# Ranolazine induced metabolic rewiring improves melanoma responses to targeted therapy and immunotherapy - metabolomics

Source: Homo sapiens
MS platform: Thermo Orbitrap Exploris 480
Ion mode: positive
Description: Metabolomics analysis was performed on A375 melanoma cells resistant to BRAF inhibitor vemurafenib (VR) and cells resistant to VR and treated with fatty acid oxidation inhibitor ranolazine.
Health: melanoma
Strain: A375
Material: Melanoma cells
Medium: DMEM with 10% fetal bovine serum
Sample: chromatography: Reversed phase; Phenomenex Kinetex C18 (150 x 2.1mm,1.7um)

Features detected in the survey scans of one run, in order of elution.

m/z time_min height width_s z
377.193 2.02 2.6e5 2 -
427.187 2.02 2.6e5 2 -
834.601 2.02 2.2e5 12 -
720.554 2.03 7.3e5 12 1
765.897 2.03 7.2e5 2 2
89.788 2.03 7.2e5 2 -
94.044 2.03 7.1e5 2 -
418.186 2.03 6.6e5 2 1
207.038 2.03 6.6e5 3 -
355.118 2.03 6.5e5 1 1
81.703 2.03 6.5e5 2 -
743.754 2.03 6.1e5 1 -
127.039 2.03 6.0e5 2 -
464.207 2.03 6.0e5 1 -
744.591 2.03 5.9e5 8 1
794.606 2.03 5.0e5 11 1
145.050 2.03 4.8e5 2 -
188.092 2.03 4.4e5 2 -
249.064 2.03 4.3e5 2 -
417.202 2.03 4.2e5 2 -
95.283 2.03 4.2e5 2 -
83.049 2.03 4.2e5 2 -
217.086 2.03 4.1e5 2 -
792.590 2.03 4.1e5 9 1
923.823 2.03 4.0e5 2 2
656.416 2.03 3.8e5 2 -
105.033 2.03 3.6e5 2 -
495.098 2.03 3.4e5 2 -
298.274 2.03 3.2e5 3 -
446.217 2.03 3.2e5 2 -
107.048 2.03 3.2e5 2 -
130.058 2.03 3.1e5 2 -
748.580 2.03 3.1e5 9 -
385.111 2.03 3.0e5 2 2
397.324 2.03 2.8e5 11 -
87.401 2.03 2.8e5 6 -
111.796 2.03 2.8e5 1 -
944.464 2.03 2.8e5 1 2
812.213 2.03 2.5e5 2 -
82.695 2.03 2.5e5 1 -
716.559 2.03 2.5e5 9 -
82.751 2.03 2.5e5 1 -
419.181 2.03 2.4e5 2 -
99.044 2.03 2.3e5 1 -
781.557 2.03 2.2e5 10 -
454.071 2.03 2.2e5 2 -
717.591 2.03 2.1e5 8 -
258.206 2.03 1.9e5 1 -
219.102 2.03 1.9e5 2 -
94.295 2.03 1.8e5 2 -
729.591 2.03 1.7e5 6 -
229.549 2.03 1.7e5 2 -
269.211 2.03 1.6e5 89 -
103.039 2.03 1.6e5 1 -
752.385 2.03 1.6e5 2 2
81.034 2.03 1.6e5 2 -
742.574 2.03 1.6e5 11 -
197.154 2.03 1.3e5 5 -
416.207 2.03 9.5e5 1 1
441.202 2.03 9.3e5 2 1
390.191 2.03 6.4e5 2 -
774.602 2.03 6.3e5 11 1
445.233 2.03 6.1e5 1 -
564.182 2.03 4.6e5 2 2
836.617 2.03 4.2e5 13 1
813.620 2.03 2.9e5 6 -
769.593 2.03 2.7e5 2 -
818.607 2.03 2.6e5 2 -
257.267 2.03 2.5e5 83 -
105.034 2.03 2.4e5 2 -
458.254 2.03 2.2e5 2 -
778.905 2.03 2.1e5 3 2
820.622 2.03 2.1e5 6 -
434.181 2.03 2.1e5 2 -
87.044 2.03 1.9e5 2 -
250.062 2.03 1.9e5 2 -
90.038 2.03 1.8e5 2 -
392.170 2.03 1.5e5 3 -
862.632 2.03 1.3e5 2 -
94.044 2.03 1.3e5 2 -
522.355 2.04 7.9e5 3 1
230.248 2.04 7.5e5 2 1
228.053 2.04 6.9e5 2 -
333.088 2.04 6.5e5 2 2
718.575 2.04 5.1e5 12 -
214.180 2.04 4.9e5 2 -
420.201 2.04 4.7e5 2 -
174.530 2.04 3.0e5 3 -
268.578 2.04 2.8e5 2 -
97.029 2.04 2.7e5 2 -
195.043 2.04 2.5e5 3 -
807.187 2.04 2.3e5 2 -
692.559 2.04 2.3e5 6 -
240.232 2.04 2.3e5 1 -
422.157 2.04 2.3e5 2 -
804.554 2.04 2.0e5 14 -
473.228 2.04 1.9e5 2 -
798.602 2.04 1.8e5 6 -
770.606 2.04 1.6e5 9 -
209.154 2.04 1.6e5 3 -
155.974 2.04 1.5e5 2 -
227.164 2.04 1.4e5 2 -
704.559 2.04 1.4e5 5 -
585.818 2.04 9.9e4 2 -
76.039 2.04 5.3e5 3 -
101.071 2.04 3.8e5 2 -
186.131 2.04 3.2e5 8 -
226.553 2.04 3.1e5 2 -
771.210 2.04 2.7e5 2 1
764.890 2.04 2.0e5 2 -
650.439 2.04 2.0e5 6 -
247.067 2.04 1.7e5 2 -
297.242 2.04 1.7e5 5 -
127.112 2.04 1.7e5 1 -
442.338 2.04 1.7e5 2 -
129.066 2.04 1.5e5 2 -
717.563 2.04 1.4e5 5 -
711.372 2.05 9.0e5 2 1
399.103 2.05 5.1e5 3 1
459.074 2.05 3.1e5 4 -
806.568 2.05 1.8e5 6 -
214.253 2.05 1.7e5 2 -
391.194 2.05 1.4e5 2 -
199.180 2.05 1.4e5 50 -
800.617 2.05 1.2e5 8 -
730.575 2.05 1.1e5 5 -
121.065 2.05 9.6e4 6 -
227.407 2.05 6.8e5 1 -
657.252 2.05 6.4e5 1 1
524.371 2.05 5.0e5 5 1
768.591 2.05 4.1e5 9 -
248.566 2.05 4.0e5 3 -
236.556 2.05 3.4e5 3 -
242.011 2.05 2.9e5 2 -
748.528 2.05 2.9e5 16 -
228.551 2.05 2.7e5 3 -
502.293 2.05 2.6e5 8 -
90.007 2.05 2.0e5 2 -
778.538 2.05 1.9e5 8 -
743.309 2.05 1.8e5 1 -
195.138 2.05 1.8e5 2 -
175.090 2.05 1.3e5 4 -
822.601 2.05 1.1e5 7 -
255.232 2.05 1.0e5 8 -
313.237 2.06 7.9e5 2 -
157.050 2.06 7.4e5 2 -
203.091 2.06 6.0e5 2 -
294.155 2.06 5.5e5 2 -
716.523 2.06 2.1e5 40 -
322.186 2.06 1.2e5 2 -
152.995 2.06 1.2e5 18 -
77.999 2.06 1.1e5 2 -
231.086 2.06 1.1e5 1 -
769.557 2.06 1.0e5 5 -
133.079 2.06 9.5e4 2 -
369.264 2.06 9.2e4 2 -
173.117 2.06 7.9e4 4 -
113.071 2.06 9.0e5 1 -
792.554 2.06 3.4e5 8 1
586.827 2.06 2.9e5 2 2
482.324 2.06 2.4e5 4 -
213.601 2.06 1.7e5 2 -
599.834 2.06 1.2e5 4 -
708.545 2.06 1.0e5 6 -
752.523 2.06 8.0e4 7 -
155.992 2.06 7.6e4 3 -
181.159 2.06 7.6e4 2 -
812.616 2.07 2.9e5 12 -
199.169 2.07 1.7e5 3 -
116.524 2.07 1.2e5 6 -
340.231 2.07 9.2e4 1 -
797.589 2.07 7.4e4 7 -
391.284 2.07 7.9e5 15 1
130.533 2.07 4.9e5 21 -
754.538 2.07 3.8e5 15 1
225.196 2.07 3.0e5 2 -
149.023 2.07 3.0e5 2 -
318.300 2.07 2.5e5 2 -
766.574 2.07 2.4e5 11 -
407.250 2.07 1.9e5 8 -
223.096 2.07 1.4e5 1 -
271.190 2.07 1.4e5 3 -
749.589 2.07 1.3e5 6 -
506.075 2.07 1.1e5 1 -
116.071 2.07 9.9e4 12 -
131.974 2.07 9.5e4 9 -
268.264 2.07 8.1e4 5 -
743.578 2.07 7.1e4 10 -
480.345 2.07 7.0e4 3 -
235.190 2.07 6.7e4 2 -
145.097 2.07 5.7e4 2 -
302.305 2.07 8.6e5 2 1
773.589 2.07 6.3e5 15 -
724.528 2.07 4.8e5 14 1
81.395 2.07 2.0e5 13 -
136.022 2.07 1.8e5 2 -
343.286 2.07 1.0e5 5 -
84.398 2.07 1.0e5 8 -
357.302 2.07 8.8e4 8 -
807.571 2.07 8.3e4 9 -
84.733 2.07 7.1e4 9 -
111.968 2.07 7.0e4 9 -
790.538 2.07 6.1e4 9 -
269.175 2.07 5.9e4 2 -
81.731 2.07 4.7e4 5 -
167.999 2.08 1.1e5 6 -
760.540 2.08 9.0e4 9 -
722.561 2.08 7.0e4 9 -
187.108 2.08 6.5e4 2 -
69.070 2.08 7.1e5 1 -
369.352 2.08 6.0e5 28 1
223.988 2.08 3.5e5 17 -
112.528 2.08 3.2e5 17 -
742.539 2.08 3.2e5 15 1
90.008 2.08 3.2e5 6 -
261.110 2.08 2.3e5 2 -
195.993 2.08 2.2e5 10 -
143.143 2.08 1.7e5 2 -
346.332 2.08 1.4e5 2 -
87.512 2.08 1.3e5 14 -
431.095 2.08 1.1e5 1 -
239.128 2.08 1.0e5 2 -
760.631 2.08 9.3e4 8 -
210.185 2.08 8.7e4 2 -
406.758 2.08 7.3e4 11 -
862.632 2.08 7.3e4 6 -
362.226 2.08 6.0e4 2 -
798.541 2.08 5.6e4 3 -
85.843 2.08 4.6e4 8 -
113.071 2.09 7.4e5 1 -
84.510 2.09 7.4e5 15 -
87.092 2.09 5.7e5 1 -
408.258 2.09 4.2e5 18 -
84.621 2.09 3.4e5 12 -
751.547 2.09 3.3e5 18 1
87.401 2.09 3.0e5 7 -
84.286 2.09 2.4e5 9 -
258.279 2.09 2.3e5 2 -
111.522 2.09 1.9e5 5 -
193.159 2.09 1.9e5 2 -
728.522 2.09 1.6e5 12 -
175.148 2.09 1.4e5 2 -
835.604 2.09 1.2e5 8 -
81.619 2.09 1.2e5 12 -
805.558 2.09 1.1e5 8 -
767.578 2.09 1.1e5 7 -
87.177 2.09 1.1e5 10 -
500.380 2.09 9.9e4 2 -
740.523 2.09 9.2e4 6 -
838.628 2.09 9.1e4 9 -
738.507 2.09 8.7e4 6 -
413.253 2.09 8.3e4 2 -
112.519 2.09 7.2e4 5 -
831.574 2.09 6.8e4 3 -
770.569 2.09 6.8e4 11 -
863.636 2.09 6.4e4 2 -
702.507 2.09 6.3e4 3 -
253.216 2.09 5.8e4 9 -
790.560 2.09 5.8e4 4 -
114.091 2.09 4.7e4 2 -
90.067 2.09 4.6e4 6 -
83.064 2.09 4.0e4 2 -
250.178 2.09 6.2e5 2 1
101.071 2.09 4.6e5 1 -
420.764 2.09 4.0e5 18 2
130.522 2.09 3.2e5 17 -
211.169 2.09 2.5e5 2 -
787.545 2.09 1.4e5 7 1
526.293 2.09 1.4e5 2 -
273.091 2.09 1.3e5 2 -
771.576 2.09 1.1e5 6 2
800.552 2.09 1.1e5 7 2
786.539 2.09 1.1e5 6 2
432.764 2.09 1.0e5 7 2
389.727 2.09 9.2e4 7 -
132.102 2.09 8.8e4 6 -
414.257 2.09 8.0e4 4 -
156.991 2.09 7.5e4 8 -
478.329 2.09 6.9e4 4 -
801.620 2.09 6.5e4 6 -
281.211 2.09 6.1e4 1 -
125.096 2.09 5.7e4 2 -
179.064 2.09 5.7e4 15 -
357.803 2.09 5.1e4 2 -
167.143 2.09 4.7e4 3 -
109.023 2.10 6.9e5 15 -
191.164 2.10 5.1e5 2 -
223.169 2.10 1.2e5 3 -
722.513 2.10 1.0e5 7 -
109.524 2.10 7.4e4 5 -
105.520 2.10 7.3e4 6 -
139.112 2.10 6.7e4 4 -
157.122 2.10 6.4e4 5 -
240.196 2.10 6.0e4 1 -
88.509 2.10 3.4e5 7 -
393.740 2.10 2.1e5 10 -
524.335 2.10 1.2e5 3 -
780.589 2.10 9.8e4 7 -
404.170 2.10 9.2e4 2 -
415.763 2.10 8.4e4 9 -
470.370 2.10 7.7e4 1 -
693.563 2.10 7.0e4 5 -
760.526 2.10 6.5e4 6 -
223.064 2.11 9.1e5 1 -
255.159 2.11 1.6e5 2 -
387.180 2.11 1.1e5 2 -
224.063 2.11 1.0e5 1 -
420.258 2.11 1.0e5 9 -
285.206 2.11 9.3e4 4 -
155.993 2.11 7.9e4 5 -
225.060 2.11 7.8e4 1 -
801.555 2.11 6.4e4 6 -
149.988 2.11 6.4e4 9 -
115.112 2.11 6.2e4 1 -
157.013 2.11 5.4e4 4 -
167.107 2.11 4.6e4 2 -
750.544 2.11 6.7e5 24 -
294.240 2.11 2.2e5 1 -
418.186 2.11 1.6e5 1 -
183.988 2.11 9.0e4 2 -
676.455 2.11 8.9e4 5 -
760.549 2.11 8.5e4 4 -
774.542 2.11 8.3e4 8 -
325.199 2.11 6.6e4 2 -
227.128 2.11 5.2e4 1 -
177.164 2.11 1.6e5 1 -
195.174 2.11 1.2e5 2 -
799.545 2.11 8.0e4 6 -
428.771 2.11 6.5e4 13 -
279.232 2.11 6.4e4 5 -
174.953 2.11 5.2e4 19 -
295.227 2.12 8.8e5 2 1
313.237 2.12 5.3e5 2 1
279.093 2.12 4.4e5 2 1
213.600 2.12 2.3e5 2 -
385.167 2.12 1.6e5 2 -
270.316 2.12 9.8e4 2 -
277.216 2.12 8.7e4 1 -
185.117 2.12 7.8e4 1 -
348.275 2.12 7.3e4 1 -
796.615 2.12 6.4e4 9 -
158.096 2.12 1.8e5 113 -
185.154 2.12 8.5e4 4 -
197.154 2.12 6.0e4 5 -
192.138 2.13 2.9e5 1 -
215.164 2.13 1.2e5 1 -
117.066 2.13 9.3e4 3 -
187.126 2.13 7.2e4 13 -
283.190 2.13 6.1e4 6 -
141.066 2.13 5.8e4 2 -
237.149 2.13 5.4e4 2 -
128.082 2.13 5.3e4 2 -
200.972 2.13 5.2e4 2 -
197.103 2.13 4.4e4 4 -
407.756 2.13 8.7e5 18 -
419.756 2.13 2.0e5 8 -
99.014 2.13 1.9e5 8 -
415.261 2.13 1.4e5 16 -
372.311 2.13 8.4e4 3 -
181.122 2.13 8.0e4 5 -
242.248 2.13 5.4e4 4 -
423.236 2.13 5.3e4 1 -
194.115 2.13 4.7e4 5 -
781.594 2.13 4.5e4 7 -
100.039 2.14 1.1e5 3 -
367.336 2.14 7.6e4 5 -
138.066 2.14 7.0e4 2 -
572.437 2.14 6.8e4 4 -
141.085 2.14 6.1e4 2 -
774.031 2.14 5.6e4 3 -
316.321 2.14 4.6e4 2 -
110.071 2.14 6.0e5 2 -
101.071 2.14 6.0e5 1 -
74.060 2.14 4.6e5 18 -
101.035 2.14 2.9e5 2 -
115.050 2.14 2.3e5 2 -
155.129 2.14 2.1e5 2 -
103.087 2.14 1.9e5 4 -
98.071 2.14 1.9e5 2 -
418.280 2.14 1.1e5 2 -
293.232 2.14 9.4e4 1 -
225.149 2.14 9.1e4 2 -
86.060 2.14 7.5e4 9 -
484.385 2.14 6.6e4 5 -
285.298 2.14 6.5e4 5 -
433.265 2.14 6.2e4 5 -
192.124 2.14 5.9e4 2 -
407.259 2.14 5.4e4 2 -
133.079 2.14 5.1e4 4 -
327.008 2.15 6.0e5 2 -
329.005 2.15 5.3e5 2 -
522.356 2.15 4.0e5 4 -
406.748 2.15 3.2e5 8 -
311.185 2.15 2.7e5 1 -
294.228 2.15 1.8e5 5 -
400.748 2.15 1.6e5 8 2
675.544 2.15 1.1e5 11 1
764.523 2.15 9.8e4 6 -
558.422 2.15 8.4e4 2 -
441.277 2.15 7.3e4 7 -
